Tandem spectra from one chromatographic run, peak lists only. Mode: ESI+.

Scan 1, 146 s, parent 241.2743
m/z 197.125 / 100, 132.103 / 90, 149.034 / 84, 223.138 / 84, 192.197 / 83, 197.100 / 76, 175.080 / 75, 110.967 / 71, 158.107 / 70, 225.125 / 68, 198.970 / 67, 207.141 / 67, 238.993 / 67, 225.104 / 64, 198.129 / 60, 239.079 / 60, 239.144 / 60, 167.137 / 59.

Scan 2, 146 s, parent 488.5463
m/z 327.160 / 100, 369.188 / 95, 236.144 / 91, 175.069 / 89, 203.038 / 88, 191.068 / 86, 325.173 / 86, 148.057 / 84, 208.084 / 84, 271.041 / 84, 116.078 / 82, 479.155 / 81, 455.274 / 79, 294.894 / 77, 181.046 / 75, 467.743 / 75, 410.242 / 74, 196.137 / 72.

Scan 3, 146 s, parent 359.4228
m/z 221.106 / 100, 332.668 / 94, 331.139 / 92, 103.896 / 89, 228.138 / 88, 102.053 / 85, 254.097 / 85, 329.096 / 83, 295.116 / 82, 201.127 / 80, 354.822 / 78, 124.949 / 74, 217.098 / 74, 283.147 / 74, 273.014 / 71, 264.937 / 69, 162.080 / 68, 280.188 / 68.

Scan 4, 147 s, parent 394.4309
m/z 328.180 / 100, 152.071 / 92, 198.085 / 92, 349.171 / 92, 367.734 / 90, 287.166 / 87, 375.208 / 84, 209.047 / 82, 218.106 / 76, 262.144 / 76, 376.141 / 74, 210.105 / 73, 217.125 / 73, 237.127 / 71, 280.172 / 71, 185.125 / 69, 376.111 / 69, 250.142 / 61.

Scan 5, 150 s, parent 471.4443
m/z 462.212 / 100, 75.991 / 97, 288.682 / 97, 201.038 / 92, 225.101 / 92, 468.179 / 90, 430.703 / 87, 187.047 / 85, 199.114 / 83, 300.094 / 82, 194.098 / 80, 117.069 / 75, 468.834 / 75, 231.090 / 73, 399.676 / 72, 317.172 / 70, 380.073 / 70, 396.702 / 70.

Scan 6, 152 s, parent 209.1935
m/z 175.020 / 100, 193.123 / 70, 149.059 / 67, 191.143 / 64, 167.101 / 62, 123.084 / 61, 124.081 / 61, 134.828 / 44, 203.260 / 21, 169.090 / 20, 140.839 / 12, 98.114 / 9.

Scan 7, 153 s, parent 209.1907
m/z 207.098 / 100, 94.065 / 85, 125.990 / 83, 158.058 / 83, 160.136 / 83, 128.987 / 72, 147.119 / 70, 190.959 / 65, 146.067 / 63, 188.992 / 63, 165.063 / 57, 207.136 / 57, 136.990 / 55, 191.137 / 30.

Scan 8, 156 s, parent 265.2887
m/z 211.105 / 100, 193.085 / 93, 145.999 / 76, 133.071 / 70, 206.087 / 70, 146.064 / 66, 129.073 / 65, 249.105 / 63, 105.066 / 62, 240.075 / 62, 241.087 / 62, 155.105 / 57, 95.089 / 56, 119.084 / 56, 128.060 / 55, 247.138 / 55, 209.077 / 51, 183.114 / 50.

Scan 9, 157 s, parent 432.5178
m/z 415.253 / 100, 416.255 / 23, 177.112 / 12, 417.258 / 9, 133.083 / 6, 221.134 / 6, 309.188 / 4, 327.208 / 4, 415.399 / 4, 385.657 / 4, 142.183 / 3, 301.161 / 3, 347.126 / 3, 430.721 / 3, 123.048 / 3, 240.011 / 3, 323.337 / 3, 221.157 / 3.

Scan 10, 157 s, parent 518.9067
m/z 516.583 / 100, 516.750 / 89, 425.853 / 86, 516.000 / 78, 120.074 / 75, 334.156 / 74, 406.761 / 74, 473.737 / 74, 193.060 / 73, 516.940 / 73, 515.236 / 70, 476.226 / 69, 504.233 / 69, 428.008 / 68, 496.264 / 68, 516.492 / 68, 259.115 / 66, 511.260 / 65.

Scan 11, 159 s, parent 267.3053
m/z 265.137 / 100, 203.073 / 69, 249.080 / 62, 105.070 / 60, 136.081 / 59, 193.016 / 58, 249.137 / 58, 265.102 / 58, 229.017 / 53, 154.944 / 51, 110.076 / 47, 194.098 / 47, 192.974 / 46, 233.125 / 46, 248.133 / 44, 207.096 / 42, 260.154 / 41, 251.731 / 39.

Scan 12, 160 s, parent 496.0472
m/z 271.090 / 100, 493.205 / 84, 494.475 / 66, 487.261 / 65, 398.206 / 63, 473.208 / 61, 442.879 / 58, 443.767 / 57, 237.038 / 56, 474.430 / 56, 147.081 / 53, 297.100 / 52, 492.997 / 52, 205.114 / 50, 245.070 / 50, 489.579 / 50, 167.073 / 50, 198.090 / 50.

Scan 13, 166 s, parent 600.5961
m/z 249.110 / 100, 267.120 / 70, 250.115 / 23, 219.099 / 15, 542.003 / 13, 467.966 / 13, 434.086 / 12, 181.050 / 12, 115.086 / 12, 167.073 / 12, 191.082 / 12, 268.097 / 12, 545.483 / 11, 268.125 / 11, 594.292 / 11, 598.909 / 11, 477.188 / 11, 423.194 / 10.

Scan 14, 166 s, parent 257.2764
m/z 201.147 / 100, 116.062 / 87, 241.153 / 87, 177.085 / 85, 237.217 / 82, 155.086 / 81, 161.095 / 76, 125.097 / 74, 197.080 / 73, 183.088 / 71, 213.041 / 71, 179.789 / 69, 221.152 / 69, 195.098 / 68, 222.157 / 68, 212.031 / 63, 187.070 / 61, 239.121 / 61.

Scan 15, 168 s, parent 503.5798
m/z 133.086 / 100, 177.110 / 98, 309.193 / 62, 310.127 / 46, 320.693 / 46, 337.154 / 43, 383.018 / 39, 461.721 / 39, 217.147 / 38, 265.157 / 38, 177.134 / 37, 459.270 / 36, 501.235 / 36, 327.204 / 35, 196.056 / 34, 259.078 / 34, 167.079 / 33, 441.255 / 33.

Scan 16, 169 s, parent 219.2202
m/z 189.091 / 100, 217.105 / 58, 103.059 / 43, 140.058 / 36, 201.094 / 35, 172.091 / 34, 175.066 / 33, 212.066 / 33, 123.912 / 31, 157.012 / 31, 174.064 / 31, 130.075 / 30, 131.085 / 30, 177.934 / 29, 137.086 / 28, 188.076 / 28, 127.050 / 27, 131.051 / 27.

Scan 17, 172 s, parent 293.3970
m/z 160.129 / 100, 265.796 / 78, 161.140 / 76, 238.901 / 71, 274.723 / 64, 169.045 / 62, 261.837 / 62, 275.053 / 61, 142.127 / 58, 246.098 / 58, 284.065 / 56, 102.090 / 54, 261.129 / 54, 115.025 / 53, 115.955 / 53, 155.109 / 53, 195.791 / 53, 137.978 / 51.

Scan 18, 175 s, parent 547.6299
m/z 177.110 / 100, 133.085 / 60, 221.136 / 38, 441.269 / 29, 151.079 / 22, 545.200 / 22, 426.880 / 21, 459.284 / 20, 543.684 / 20, 353.269 / 20, 89.057 / 20, 470.283 / 20, 443.039 / 19, 265.165 / 19, 539.789 / 19, 544.324 / 19, 457.223 / 18, 187.079 / 18.

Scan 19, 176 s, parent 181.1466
m/z 121.100 / 100, 161.098 / 68, 125.060 / 64, 95.016 / 59, 123.079 / 58, 123.010 / 52, 124.987 / 51, 108.026 / 50, 135.084 / 49, 145.825 / 49, 153.049 / 45, 110.033 / 42, 165.090 / 39, 171.932 / 36, 142.021 / 32, 121.135 / 10, 85.026 / 5.

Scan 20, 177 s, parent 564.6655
m/z 547.331 / 100, 548.348 / 28, 177.108 / 28, 415.077 / 23, 372.082 / 22, 307.143 / 21, 296.099 / 20, 441.235 / 20, 133.080 / 20, 495.262 / 20, 424.728 / 20, 185.097 / 19, 561.311 / 19, 170.007 / 19, 499.611 / 18, 249.148 / 18, 234.100 / 18, 285.200 / 18.

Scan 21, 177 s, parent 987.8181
m/z 505.134 / 100, 506.138 / 33, 864.663 / 16, 392.193 / 16, 784.990 / 15, 865.072 / 15, 332.056 / 15, 344.112 / 14, 855.658 / 14, 387.205 / 13, 268.134 / 13, 633.103 / 12, 323.039 / 12, 291.026 / 11, 793.700 / 11, 457.044 / 11, 143.850 / 11, 532.027 / 11.

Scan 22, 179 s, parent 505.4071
m/z 182.062 / 100, 303.087 / 87, 192.145 / 86, 213.182 / 84, 214.188 / 83, 267.112 / 83, 353.116 / 83, 443.154 / 83, 129.099 / 78, 503.229 / 78, 447.216 / 76, 476.252 / 76, 353.700 / 75, 456.245 / 73, 460.722 / 73, 191.186 / 71, 209.150 / 71, 169.095 / 70.

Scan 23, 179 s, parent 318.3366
m/z 265.134 / 100, 233.905 / 73, 307.171 / 61, 301.107 / 59, 151.040 / 57, 273.114 / 55, 133.091 / 53, 152.034 / 52, 175.117 / 52, 300.080 / 52, 181.050 / 51, 144.079 / 50, 307.671 / 50, 226.078 / 49, 283.148 / 49, 296.096 / 49, 316.156 / 49, 99.105 / 48.

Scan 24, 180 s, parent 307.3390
m/z 166.086 / 100, 296.691 / 70, 305.140 / 58, 177.131 / 56, 200.849 / 56, 188.108 / 55, 266.982 / 55, 82.070 / 50, 305.061 / 50, 293.172 / 45, 268.059 / 44, 303.291 / 43, 217.855 / 41, 205.050 / 40, 257.069 / 40, 296.181 / 39, 289.280 / 38, 177.107 / 38.

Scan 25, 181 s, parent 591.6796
m/z 177.113 / 100, 133.084 / 91, 221.137 / 68, 351.175 / 65, 344.786 / 53, 349.204 / 52, 263.078 / 51, 585.311 / 51, 544.945 / 50, 565.707 / 50, 575.909 / 50, 262.108 / 49, 139.032 / 47, 251.105 / 47, 508.895 / 47, 586.361 / 46, 131.048 / 44, 178.112 / 44.

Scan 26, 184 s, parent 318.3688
m/z 221.135 / 100, 155.096 / 62, 199.128 / 59, 133.086 / 58, 177.112 / 54, 243.148 / 49, 274.169 / 35, 282.182 / 33, 265.167 / 33, 282.972 / 32, 299.146 / 31, 301.222 / 31, 297.099 / 30, 310.190 / 30, 135.056 / 28, 296.173 / 28, 303.214 / 28, 144.110 / 27.

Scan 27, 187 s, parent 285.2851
m/z 283.146 / 100, 194.971 / 55, 133.079 / 54, 204.990 / 53, 190.227 / 51, 255.272 / 51, 159.137 / 50, 192.076 / 50, 186.051 / 48, 211.098 / 48, 269.135 / 48, 121.025 / 46, 247.124 / 46, 247.146 / 45, 256.081 / 45, 265.142 / 45, 248.067 / 44, 245.160 / 43.

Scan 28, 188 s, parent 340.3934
m/z 199.124 / 100, 133.084 / 78, 177.110 / 63, 221.132 / 57, 155.098 / 50, 243.142 / 28, 265.169 / 27, 191.035 / 24, 99.081 / 23, 168.116 / 22, 299.065 / 22, 221.090 / 21, 311.104 / 20, 216.972 / 20, 325.120 / 19, 266.163 / 19, 323.204 / 19, 144.072 / 18.

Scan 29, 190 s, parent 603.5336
m/z 553.325 / 100, 165.049 / 95, 151.044 / 88, 594.882 / 88, 265.099 / 86, 601.832 / 86, 596.645 / 83, 193.042 / 81, 311.134 / 80, 581.702 / 73, 145.060 / 72, 451.192 / 72, 130.994 / 70, 139.037 / 70, 197.077 / 70, 359.150 / 70, 389.039 / 70, 419.169 / 70.

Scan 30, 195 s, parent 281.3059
m/z 107.049 / 100, 279.162 / 96, 268.102 / 73, 221.038 / 71, 110.034 / 63, 165.082 / 60, 243.028 / 59, 195.169 / 57, 203.064 / 54, 111.065 / 53, 144.051 / 52, 183.095 / 52, 184.132 / 52, 98.972 / 51, 181.086 / 51, 219.017 / 51, 239.049 / 51, 223.102 / 49.

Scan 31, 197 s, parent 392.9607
m/z 151.038 / 100, 261.158 / 82, 188.101 / 75, 134.119 / 72, 274.299 / 67, 221.139 / 66, 228.100 / 66, 154.090 / 61, 252.158 / 61, 253.195 / 61, 308.027 / 61, 163.110 / 59, 349.172 / 59, 283.155 / 57, 384.730 / 57, 193.081 / 56, 287.177 / 56, 253.129 / 55.

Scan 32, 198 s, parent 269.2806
m/z 267.119 / 100, 186.068 / 70, 267.155 / 69, 181.065 / 35, 240.056 / 35, 105.071 / 34, 115.055 / 34, 205.125 / 34, 126.068 / 31, 190.137 / 31, 209.111 / 30, 249.149 / 29, 244.930 / 28, 251.129 / 28, 127.028 / 27, 145.096 / 27, 179.038 / 27, 198.068 / 27.

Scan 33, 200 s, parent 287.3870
m/z 184.168 / 100, 197.089 / 14, 154.082 / 14, 185.166 / 13, 160.047 / 12, 285.154 / 12, 209.116 / 12, 146.119 / 11, 254.108 / 11, 253.090 / 11, 285.285 / 10, 191.142 / 10, 244.992 / 10, 200.097 / 9, 213.158 / 9, 224.150 / 8, 142.966 / 8, 243.006 / 7.

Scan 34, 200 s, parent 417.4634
m/z 406.245 / 100, 406.745 / 62, 414.761 / 56, 254.138 / 53, 133.084 / 52, 221.139 / 50, 276.167 / 42, 373.104 / 41, 232.131 / 40, 233.130 / 39, 174.197 / 38, 243.152 / 38, 247.046 / 36, 173.082 / 35, 243.109 / 35, 362.231 / 35, 152.985 / 32, 235.134 / 32.

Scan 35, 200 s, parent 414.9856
m/z 221.138 / 100, 265.162 / 97, 373.716 / 68, 254.144 / 66, 133.085 / 64, 166.084 / 63, 351.194 / 63, 199.123 / 62, 187.150 / 61, 199.077 / 61, 372.217 / 57, 380.229 / 57, 243.142 / 56, 395.267 / 56, 256.158 / 54, 355.217 / 54, 407.247 / 52, 287.183 / 51.

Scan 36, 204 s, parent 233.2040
m/z 141.132 / 100, 173.099 / 98, 105.074 / 92, 129.145 / 92, 175.202 / 80, 175.144 / 74, 169.134 / 72, 213.197 / 67, 217.246 / 64, 189.836 / 62, 190.151 / 61, 211.176 / 61, 167.990 / 57, 188.025 / 56, 220.163 / 54, 153.802 / 52, 167.114 / 51, 175.063 / 51.

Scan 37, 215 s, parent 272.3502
m/z 171.082 / 100, 173.094 / 98, 147.082 / 71, 159.087 / 70, 236.097 / 55, 169.811 / 53, 171.918 / 53, 209.118 / 53, 167.077 / 49, 233.085 / 49, 239.124 / 49, 256.261 / 48, 113.139 / 47, 221.037 / 45, 228.119 / 45, 270.134 / 45, 156.056 / 43, 189.163 / 43.

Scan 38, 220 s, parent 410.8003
m/z 199.119 / 100, 254.137 / 99, 317.115 / 93, 409.222 / 88, 177.110 / 74, 276.150 / 71, 353.084 / 70, 212.132 / 65, 320.684 / 62, 375.214 / 62, 146.090 / 61, 207.097 / 61, 155.099 / 58, 190.061 / 58, 188.102 / 54, 287.181 / 54, 403.258 / 54, 408.920 / 54.

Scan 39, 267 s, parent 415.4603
m/z 175.079 / 100, 171.100 / 84, 306.772 / 81, 204.141 / 79, 237.067 / 79, 186.064 / 78, 126.098 / 75, 364.177 / 75, 155.098 / 72, 133.088 / 69, 177.108 / 69, 398.233 / 69, 166.956 / 68, 174.069 / 68, 396.269 / 68, 222.142 / 63, 413.263 / 62, 146.094 / 60.

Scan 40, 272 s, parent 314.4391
m/z 278.245 / 100, 296.259 / 40, 107.053 / 34, 212.203 / 31, 248.236 / 27, 125.093 / 23, 95.082 / 21, 279.253 / 20, 272.863 / 18, 155.101 / 17, 175.094 / 17, 157.087 / 17, 221.035 / 16, 248.113 / 16, 117.091 / 16, 109.105 / 16, 214.094 / 16, 278.340 / 16.

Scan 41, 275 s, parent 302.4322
m/z 266.247 / 100, 234.224 / 23, 236.235 / 22, 258.154 / 18, 300.161 / 18, 151.003 / 17, 151.034 / 17, 222.098 / 17, 153.063 / 17, 248.238 / 16, 106.927 / 16, 110.912 / 16, 133.982 / 16, 246.207 / 16, 258.071 / 16, 267.250 / 15, 286.114 / 14, 173.032 / 14.

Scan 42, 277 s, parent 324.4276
m/z 285.283 / 100, 264.079 / 60, 308.185 / 54, 193.116 / 52, 288.049 / 52, 161.057 / 51, 267.267 / 51, 197.093 / 49, 271.090 / 49, 235.206 / 47, 205.109 / 45, 95.051 / 43, 245.181 / 42, 263.204 / 42, 248.138 / 41, 266.208 / 40, 308.217 / 40, 307.201 / 37.

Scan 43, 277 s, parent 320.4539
m/z 302.265 / 100, 301.128 / 79, 160.056 / 63, 247.123 / 60, 230.744 / 59, 156.888 / 55, 267.241 / 55, 188.125 / 52, 261.126 / 52, 280.958 / 51, 165.993 / 48, 258.093 / 46, 283.160 / 46, 303.273 / 46, 318.208 / 46, 302.314 / 45, 155.101 / 44, 163.094 / 44.

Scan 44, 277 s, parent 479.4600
m/z 221.133 / 100, 243.154 / 94, 207.106 / 70, 271.123 / 70, 251.156 / 67, 146.097 / 63, 287.688 / 63, 190.120 / 60, 257.138 / 60, 476.116 / 60, 359.210 / 59, 229.805 / 58, 298.166 / 58, 242.175 / 56, 315.257 / 56, 377.408 / 56, 457.787 / 56, 362.949 / 53.

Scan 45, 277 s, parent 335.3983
m/z 333.689 / 100, 245.004 / 88, 303.114 / 79, 137.133 / 76, 210.179 / 76, 177.155 / 68, 247.120 / 68, 305.157 / 68, 310.012 / 65, 196.192 / 64, 257.042 / 64, 277.143 / 62, 333.133 / 62, 333.203 / 61, 297.154 / 59, 141.083 / 55, 184.932 / 55, 324.223 / 55.

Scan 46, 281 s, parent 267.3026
m/z 204.050 / 100, 103.015 / 95, 265.138 / 95, 162.178 / 89, 202.128 / 87, 264.241 / 85, 237.145 / 82, 164.114 / 78, 205.052 / 78, 177.006 / 75, 184.956 / 73, 252.225 / 73, 251.234 / 65, 231.101 / 62, 207.097 / 51, 209.112 / 38, 200.116 / 25, 143.003 / 18.

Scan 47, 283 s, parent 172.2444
m/z 128.106 / 100, 117.093 / 56, 131.998 / 44, 99.029 / 43, 103.138 / 42, 157.139 / 41, 112.025 / 38, 142.124 / 36, 153.953 / 35, 125.091 / 34, 156.131 / 34, 150.011 / 32, 170.094 / 32, 163.921 / 21, 140.143 / 14, 143.122 / 11.

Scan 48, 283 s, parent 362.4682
m/z 307.272 / 100, 240.233 / 75, 291.235 / 47, 195.107 / 37, 210.080 / 36, 266.130 / 34, 360.746 / 32, 213.114 / 29, 129.088 / 28, 135.039 / 28, 267.186 / 28, 192.994 / 27, 240.002 / 27, 183.128 / 26, 237.117 / 26, 235.129 / 25, 238.771 / 25, 282.818 / 25.

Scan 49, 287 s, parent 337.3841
m/z 335.215 / 100, 301.207 / 49, 291.167 / 43, 100.115 / 42, 227.128 / 42, 191.160 / 39, 171.058 / 39, 221.084 / 36, 209.999 / 34, 161.133 / 33, 265.147 / 33, 293.160 / 32, 123.078 / 28, 244.987 / 24, 335.172 / 24, 335.303 / 24, 282.687 / 15, 261.749 / 11.

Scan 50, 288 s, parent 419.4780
m/z 227.125 / 100, 417.264 / 82, 332.170 / 63, 182.018 / 54, 321.134 / 54, 187.148 / 53, 376.182 / 53, 341.677 / 52, 399.246 / 50, 395.164 / 48, 374.228 / 47, 373.197 / 46, 387.230 / 45, 399.089 / 45, 417.232 / 45, 381.146 / 44, 417.332 / 44, 369.222 / 43.

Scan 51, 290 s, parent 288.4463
m/z 254.248 / 100, 273.188 / 80, 181.117 / 67, 228.013 / 63, 92.046 / 57, 246.082 / 57, 227.119 / 55, 159.995 / 54, 151.006 / 51, 157.991 / 51, 273.266 / 49, 229.063 / 46, 241.227 / 46, 269.186 / 46, 271.988 / 46, 272.257 / 46, 268.266 / 43, 286.309 / 43.

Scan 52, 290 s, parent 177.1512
m/z 149.022 / 100, 120.109 / 28, 120.055 / 28, 175.144 / 25, 158.013 / 22, 129.114 / 22, 128.979 / 19, 175.123 / 17, 146.091 / 17, 123.049 / 16, 121.027 / 13, 127.980 / 9, 150.882 / 5, 165.079 / 5, 147.055 / 4.

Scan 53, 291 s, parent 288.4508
m/z 286.296 / 100, 98.982 / 74, 167.107 / 71, 234.995 / 71, 157.074 / 70, 191.981 / 69, 239.041 / 67, 268.270 / 66, 137.091 / 63, 147.077 / 63, 254.248 / 63, 202.116 / 61, 221.037 / 57, 241.239 / 57, 225.037 / 54, 245.084 / 54, 273.144 / 54, 223.125 / 44.

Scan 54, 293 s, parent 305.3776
m/z 245.070 / 100, 249.873 / 76, 246.163 / 72, 179.141 / 67, 121.011 / 65, 240.091 / 64, 131.002 / 61, 229.018 / 61, 215.128 / 57, 137.098 / 56, 248.133 / 56, 209.043 / 55, 257.092 / 55, 207.097 / 53, 185.102 / 52, 273.157 / 52, 105.054 / 49, 248.043 / 47.

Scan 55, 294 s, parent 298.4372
m/z 280.261 / 100, 281.265 / 34, 268.253 / 28, 240.005 / 27, 94.069 / 25, 244.175 / 25, 263.234 / 25, 124.892 / 25, 238.195 / 24, 217.114 / 24, 245.230 / 23, 220.989 / 23, 248.237 / 22, 278.242 / 22, 296.312 / 22, 245.189 / 22, 250.254 / 21, 197.185 / 21.

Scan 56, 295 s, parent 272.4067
m/z 151.126 / 100, 222.082 / 95, 158.961 / 92, 214.125 / 89, 146.975 / 82, 229.219 / 79, 254.248 / 74, 195.039 / 70, 151.053 / 69, 229.099 / 69, 253.233 / 67, 270.176 / 67, 165.130 / 66, 178.023 / 66, 251.839 / 66, 270.143 / 64, 171.076 / 59, 243.973 / 31.

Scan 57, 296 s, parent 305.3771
m/z 204.812 / 100, 123.113 / 89, 189.083 / 88, 229.045 / 88, 235.083 / 88, 205.123 / 79, 207.079 / 79, 243.168 / 77, 181.049 / 75, 188.129 / 73, 233.058 / 73, 246.078 / 73, 303.116 / 71, 245.080 / 70, 277.067 / 70, 166.110 / 68, 141.960 / 66, 147.043 / 63.

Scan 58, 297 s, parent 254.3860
m/z 236.228 / 100, 252.125 / 100, 194.001 / 97, 209.109 / 90, 95.093 / 86, 134.914 / 77, 252.157 / 74, 224.235 / 72, 195.170 / 70, 237.085 / 68, 103.053 / 67, 236.152 / 67, 237.214 / 67, 151.114 / 61, 219.212 / 58, 125.132 / 47, 132.984 / 40, 198.105 / 25.

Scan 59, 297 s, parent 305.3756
m/z 238.005 / 100, 205.063 / 93, 289.194 / 90, 107.048 / 86, 244.237 / 85, 302.229 / 74, 156.073 / 71, 153.072 / 67, 206.993 / 67, 228.094 / 67, 303.129 / 62, 165.025 / 59, 290.179 / 57, 265.850 / 52, 289.143 / 50, 219.053 / 47, 281.160 / 38.

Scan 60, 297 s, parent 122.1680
m/z 107.070 / 100, 102.033 / 93, 120.087 / 93, 93.059 / 82, 106.066 / 73, 105.076 / 67.

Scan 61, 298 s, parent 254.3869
m/z 194.106 / 100, 207.096 / 95, 224.228 / 84, 236.161 / 84, 138.138 / 81, 237.192 / 75, 112.989 / 72, 164.157 / 72, 213.101 / 68, 235.208 / 67, 192.047 / 61, 252.199 / 60, 130.925 / 54, 159.013 / 51, 217.835 / 51, 211.976 / 49, 207.011 / 47, 206.942 / 44.

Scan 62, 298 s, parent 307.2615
m/z 305.210 / 100, 236.081 / 81, 247.122 / 71, 121.125 / 69, 226.100 / 67, 227.058 / 62, 131.000 / 60, 107.087 / 58, 305.233 / 58, 119.084 / 57, 152.062 / 56, 151.063 / 55, 203.962 / 55, 294.059 / 55, 305.674 / 55, 189.039 / 54, 301.103 / 54, 305.151 / 54.

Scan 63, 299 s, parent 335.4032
m/z 279.234 / 100, 140.084 / 91, 333.198 / 90, 260.183 / 88, 262.193 / 72, 261.218 / 71, 269.336 / 71, 278.869 / 69, 316.283 / 67, 201.014 / 62, 279.880 / 62, 212.066 / 60, 142.996 / 59, 254.835 / 59, 115.054 / 55, 333.146 / 53, 140.046 / 52, 240.227 / 52.

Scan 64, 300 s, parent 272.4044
m/z 254.244 / 100, 188.987 / 20, 239.201 / 20, 183.179 / 18, 253.728 / 18, 253.861 / 18, 157.037 / 18, 237.244 / 17, 97.063 / 17, 170.049 / 15, 255.246 / 15, 258.165 / 15, 225.237 / 14, 229.066 / 14, 240.214 / 14, 224.238 / 13, 149.057 / 13, 228.232 / 13.

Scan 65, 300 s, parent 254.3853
m/z 224.273 / 100, 153.013 / 98, 118.077 / 83, 221.149 / 83, 193.115 / 79, 204.980 / 77, 163.070 / 73, 193.157 / 73, 181.060 / 63, 113.084 / 48, 247.854 / 46.

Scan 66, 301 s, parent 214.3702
m/z 186.106 / 100, 184.101 / 53, 212.234 / 52, 212.200 / 48, 155.021 / 46, 171.094 / 44, 140.990 / 43, 188.037 / 38, 207.123 / 37, 175.854 / 20.

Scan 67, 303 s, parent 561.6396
m/z 227.129 / 100, 401.210 / 99, 355.199 / 97, 373.270 / 94, 304.279 / 80, 559.320 / 77, 373.222 / 72, 387.236 / 72, 181.079 / 65, 159.090 / 63, 414.192 / 62, 417.222 / 54, 544.310 / 54, 155.099 / 53, 526.380 / 52, 133.088 / 51, 545.254 / 51, 231.113 / 50.

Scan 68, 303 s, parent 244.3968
m/z 215.102 / 100, 165.158 / 71, 242.254 / 68, 191.218 / 59, 105.075 / 55, 155.964 / 50, 166.165 / 50, 225.780 / 38, 209.144 / 35, 176.091 / 29.

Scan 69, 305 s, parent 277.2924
m/z 99.964 / 100, 169.013 / 90, 254.845 / 84, 182.074 / 73, 134.976 / 70, 155.108 / 69, 151.085 / 67, 258.264 / 67, 123.115 / 58, 227.266 / 55, 275.269 / 55, 257.258 / 52, 201.107 / 49, 180.178 / 48, 217.155 / 42, 231.200 / 42, 234.942 / 27, 212.271 / 25.

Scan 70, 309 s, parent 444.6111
m/z 325.270 / 100, 283.162 / 68, 197.789 / 63, 193.168 / 61, 173.075 / 60, 245.227 / 57, 383.184 / 56, 309.121 / 53, 379.125 / 53, 212.164 / 52, 296.333 / 52, 331.148 / 52, 86.996 / 51, 245.149 / 51, 149.127 / 49, 404.998 / 49, 401.215 / 48, 153.127 / 47.

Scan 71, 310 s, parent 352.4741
m/z 307.165 / 100, 142.943 / 98, 272.155 / 96, 306.165 / 96, 245.174 / 91, 98.028 / 89, 159.082 / 87, 139.008 / 77, 304.146 / 77, 332.228 / 77, 251.114 / 76, 319.218 / 66, 232.209 / 64, 223.133 / 60, 350.241 / 57, 201.000 / 51, 253.174 / 38, 350.207 / 34.

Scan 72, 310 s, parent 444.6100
m/z 362.038 / 100, 319.748 / 86, 399.173 / 84, 139.071 / 79, 257.150 / 75, 425.250 / 73, 264.942 / 71, 111.077 / 70, 434.106 / 70, 436.206 / 70, 357.051 / 68, 361.093 / 68, 442.228 / 68, 123.115 / 65, 295.054 / 65, 141.092 / 63, 316.143 / 62, 442.278 / 62.

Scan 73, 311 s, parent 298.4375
m/z 280.263 / 100, 250.245 / 23, 262.253 / 20, 240.082 / 14, 256.264 / 13, 224.118 / 12, 279.225 / 12, 289.170 / 12, 279.791 / 12, 281.272 / 12, 237.138 / 11, 261.180 / 11, 275.920 / 11, 209.190 / 10, 146.171 / 10, 155.108 / 9, 279.155 / 9, 239.238 / 9.

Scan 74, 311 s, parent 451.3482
m/z 449.250 / 100, 168.076 / 78, 177.091 / 78, 413.180 / 76, 138.169 / 72, 437.283 / 69, 449.286 / 69, 379.241 / 68, 123.124 / 65, 292.139 / 65, 213.128 / 61, 309.951 / 61, 386.287 / 61, 233.074 / 60, 320.204 / 58, 349.143 / 58, 413.900 / 58, 128.059 / 57.

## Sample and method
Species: Homo sapiens
Acquired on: maXis
Sample: material: skin swab; clinical group: healthy; extract: ethanol-water (1:1); method: electrospray ionization (positive), C18 reverse phase, maXis Impact
Project: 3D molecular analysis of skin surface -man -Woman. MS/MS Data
